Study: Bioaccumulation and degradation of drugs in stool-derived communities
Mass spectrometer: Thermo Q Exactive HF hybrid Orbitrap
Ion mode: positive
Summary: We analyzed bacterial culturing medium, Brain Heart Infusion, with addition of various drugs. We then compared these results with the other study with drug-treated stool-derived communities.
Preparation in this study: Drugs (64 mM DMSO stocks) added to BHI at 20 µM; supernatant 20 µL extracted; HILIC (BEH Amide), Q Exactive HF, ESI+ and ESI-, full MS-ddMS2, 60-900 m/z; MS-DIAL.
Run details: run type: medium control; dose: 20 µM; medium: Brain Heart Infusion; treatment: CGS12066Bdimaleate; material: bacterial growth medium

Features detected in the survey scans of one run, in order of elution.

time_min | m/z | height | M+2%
0.60 | 81.0041 | 2.7e6 | -
0.60 | 145.4898 | 1.8e6 | -
0.60 | 101.0035 | 4.2e6 | -
0.60 | 402.8907 | 2.6e6 | -
0.61 | 373.0073 | 1.9e6 | -
0.61 | 246.9314 | 1.5e6 | -
0.61 | 161.0269 | 1.5e6 | -
0.61 | 62.9905 | 3.2e6 | -
0.61 | 153.9931 | 1.8e6 | -
0.62 | 83.0167 | 2.3e6 | -
0.62 | 81.0042 | 2.2e6 | -
0.62 | 223.9685 | 1.4e6 | -
0.63 | 124.0759 | 3.6e6 | -
0.63 | 157.0478 | 2.6e6 | -
0.63 | 159.0392 | 3.9e6 | -
0.63 | 115.0505 | 3.0e6 | -
0.63 | 63.0070 | 2.9e6 | -
0.63 | 81.0211 | 2.5e6 | -
0.64 | 146.0602 | 2.7e6 | -
0.64 | 168.1021 | 1.7e6 | -
0.65 | 154.0864 | 4.4e6 | -
0.65 | 162.0775 | 3.0e6 | -
0.65 | 160.0970 | 2.6e6 | -
0.66 | 204.1232 | 2.3e6 | -
0.66 | 194.1541 | 2.0e6 | -
0.66 | 134.9564 | 1.7e6 | -
0.66 | 292.1038 | 1.3e6 | -
0.66 | 305.1708 | 3.6e6 | -
0.66 | 339.1378 | 3.6e6 | -
0.66 | 138.0915 | 3.1e6 | -
0.66 | 186.0761 | 2.1e6 | -
0.66 | 259.1655 | 1.6e6 | -
0.66 | 225.1236 | 1.3e6 | -
0.66 | 152.0708 | 9.5e5 | -
0.66 | 174.1126 | 8.9e5 | -
0.67 | 147.0074 | 2.4e6 | -
0.67 | 255.9631 | 1.8e6 | -
0.67 | 293.1135 | 1.0e6 | -
0.68 | 139.0867 | 7.0e5 | -
0.68 | 236.9628 | 4.4e6 | -
0.68 | 72.0813 | 2.0e6 | -
0.68 | 220.9761 | 1.6e6 | -
0.68 | 104.0710 | 1.2e6 | -
0.69 | 167.0816 | 4.6e6 | -
0.69 | 126.4944 | 1.5e6 | -
0.69 | 421.2447 | 1.2e6 | -
0.69 | 233.0956 | 7.6e5 | -
0.69 | 241.1546 | 6.0e5 | -
0.69 | 209.9440 | 5.1e5 | -
0.70 | 227.1392 | 3.7e6 | -
0.70 | 196.9567 | 3.0e6 | -
0.70 | 128.5139 | 2.1e6 | -
0.70 | 108.0447 | 1.7e6 | -
0.70 | 188.0919 | 1.2e6 | -
0.70 | 241.0822 | 1.2e6 | -
0.70 | 204.0868 | 1.2e6 | -
0.70 | 135.0554 | 9.5e5 | -
0.70 | 198.1126 | 9.4e5 | -
0.70 | 301.1762 | 6.0e5 | -
0.70 | 371.1061 | 2.6e6 | -
0.70 | 149.0711 | 2.5e6 | -
0.70 | 207.1857 | 2.0e6 | -
0.70 | 229.1548 | 1.6e6 | -
0.70 | 172.0969 | 1.3e6 | -
0.70 | 221.9681 | 1.2e6 | -
0.70 | 287.8890 | 8.6e5 | -
0.70 | 218.9758 | 7.0e5 | -
0.70 | 313.1434 | 6.4e5 | -
0.70 | 201.9758 | 6.2e5 | -
0.70 | 239.1392 | 4.6e5 | -
0.71 | 173.1286 | 3.6e6 | -
0.71 | 128.0708 | 1.9e6 | -
0.71 | 292.0301 | 5.9e5 | -
0.71 | 108.0008 | 5.3e5 | -
0.71 | 117.0060 | 2.3e6 | -
0.71 | 111.0205 | 1.1e6 | -
0.71 | 236.0951 | 9.7e5 | -
0.71 | 296.0331 | 8.9e5 | -
0.71 | 208.0969 | 8.8e5 | -
0.71 | 143.0816 | 5.5e5 | -
0.72 | 122.0966 | 3.5e6 | -
0.72 | 168.0632 | 2.0e6 | -
0.72 | 241.1699 | 1.5e6 | -
0.72 | 114.0552 | 1.4e6 | -
0.72 | 199.9754 | 1.3e6 | -
0.72 | 213.1023 | 1.2e6 | -
0.72 | 201.1235 | 1.2e6 | -
0.72 | 309.1559 | 9.3e5 | -
0.72 | 301.0480 | 8.5e5 | -
0.72 | 96.0448 | 5.2e5 | -
0.72 | 291.1344 | 5.2e5 | -
0.72 | 235.1805 | 4.9e5 | -
0.73 | 186.1490 | 1.8e6 | -
0.73 | 263.9989 | 1.4e6 | -
0.73 | 370.2333 | 1.1e6 | -
0.73 | 298.6129 | 7.2e5 | -
0.73 | 97.0400 | 5.5e5 | -
0.73 | 296.1357 | 5.0e5 | -
0.74 | 79.0095 | 3.5e6 | -
0.74 | 331.9155 | 9.7e5 | -
0.74 | 132.0656 | 8.8e5 | -
0.74 | 70.0657 | 6.1e5 | -
0.74 | 227.0114 | 6.1e5 | -
0.74 | 368.9031 | 5.5e5 | -
0.74 | 156.0656 | 1.7e6 | -
0.74 | 174.0762 | 1.2e6 | -
0.74 | 342.0745 | 9.9e5 | -
0.74 | 223.9885 | 9.1e5 | -
0.74 | 511.2557 | 7.4e5 | -
0.74 | 288.1340 | 6.3e5 | -
0.75 | 88.1125 | 4.4e6 | -
0.75 | 84.0367 | 3.0e6 | -
0.75 | 264.0747 | 2.3e6 | -
0.75 | 84.0381 | 1.9e6 | -
0.75 | 365.1590 | 1.7e6 | -
0.75 | 186.9810 | 1.7e6 | -
0.75 | 159.1129 | 1.2e6 | -
0.75 | 206.1734 | 7.3e5 | -
0.75 | 252.0751 | 6.8e5 | -
0.75 | 435.0725 | 9.7e5 | -
0.75 | 107.0705 | 8.1e5 | -
0.75 | 336.8838 | 6.3e5 | -
0.75 | 226.0119 | 3.7e5 | -
0.76 | 188.5909 | 1.6e6 | -
0.76 | 336.8727 | 1.2e6 | -
0.76 | 334.1407 | 7.1e5 | -
0.76 | 130.1592 | 7.0e5 | -
0.77 | 227.1543 | 3.9e6 | -
0.77 | 184.9857 | 3.7e6 | -
0.77 | 333.4362 | 1.1e6 | -
0.77 | 97.9691 | 1.1e6 | -
0.77 | 317.0307 | 8.3e5 | -
0.77 | 163.0867 | 6.1e5 | -
0.77 | 205.1701 | 4.6e6 | -
0.77 | 98.0604 | 4.2e6 | -
0.77 | 169.0761 | 4.1e6 | -
0.77 | 113.9640 | 2.2e6 | -
0.77 | 159.9693 | 2.0e6 | -
0.77 | 139.9880 | 1.4e6 | -
0.77 | 200.9958 | 1.1e6 | -
0.77 | 180.1019 | 9.8e5 | -
0.77 | 291.1552 | 9.2e5 | -
0.77 | 335.0973 | 9.1e5 | -
0.77 | 247.1079 | 6.5e5 | -
0.77 | 252.1231 | 6.3e5 | -
0.77 | 95.0608 | 6.0e5 | -
0.77 | 143.9592 | 4.8e5 | -
0.78 | 176.0918 | 1.7e6 | -
0.78 | 158.0813 | 1.4e6 | -
0.78 | 109.0764 | 7.5e5 | -
0.78 | 280.1809 | 5.8e5 | -
0.78 | 235.1078 | 5.7e5 | -
0.78 | 110.5220 | 5.0e5 | -
0.78 | 184.0969 | 4.4e5 | -
0.79 | 358.0565 | 9.2e5 | -
0.79 | 224.0118 | 7.7e5 | -
0.79 | 140.9958 | 6.1e5 | -
0.79 | 210.1128 | 5.4e5 | -
0.79 | 359.2660 | 5.4e5 | -
0.79 | 269.1132 | 5.0e5 | -
0.79 | 171.1128 | 4.2e5 | -
0.80 | 311.1480 | 2.0e6 | -
0.80 | 180.9899 | 1.8e6 | -
0.80 | 328.9160 | 1.5e6 | -
0.80 | 197.0922 | 1.4e6 | -
0.80 | 321.0701 | 1.0e6 | -
0.80 | 168.1132 | 1.0e6 | -
0.80 | 327.1555 | 8.5e5 | -
0.80 | 261.1446 | 5.6e5 | -
0.80 | 109.0226 | 4.9e5 | -
0.80 | 185.0970 | 4.0e6 | -
0.80 | 297.1321 | 3.5e6 | -
0.80 | 110.0652 | 2.3e6 | -
0.80 | 257.1495 | 1.7e6 | -
0.80 | 280.0431 | 1.1e6 | -
0.80 | 336.1894 | 1.0e6 | -
0.80 | 493.2661 | 8.1e5 | -
0.80 | 238.1075 | 6.9e5 | -
0.80 | 234.1337 | 5.8e5 | -
0.80 | 255.1341 | 5.3e5 | -
0.80 | 175.1191 | 3.5e5 | -
0.80 | 178.0863 | 3.5e5 | -
0.80 | 112.0760 | 3.4e5 | -
0.80 | 246.1338 | 3.4e5 | -
0.81 | 423.1030 | 1.1e6 | -
0.81 | 271.1654 | 1.1e6 | -
0.81 | 211.1265 | 8.5e5 | -
0.81 | 194.1038 | 6.8e5 | -
0.81 | 168.0657 | 4.8e5 | -
0.81 | 396.2130 | 4.8e5 | -
0.81 | 152.1435 | 4.3e5 | -
0.81 | 536.1057 | 4.1e5 | -
0.82 | 138.9954 | 2.9e6 | -
0.82 | 60.0450 | 2.8e6 | -
0.82 | 437.1166 | 1.4e6 | -
0.82 | 266.1652 | 1.2e6 | -
0.82 | 294.0535 | 5.3e5 | -
0.82 | 464.1282 | 5.1e5 | -
0.82 | 345.2213 | 4.8e5 | -
0.82 | 236.0951 | 4.1e5 | -
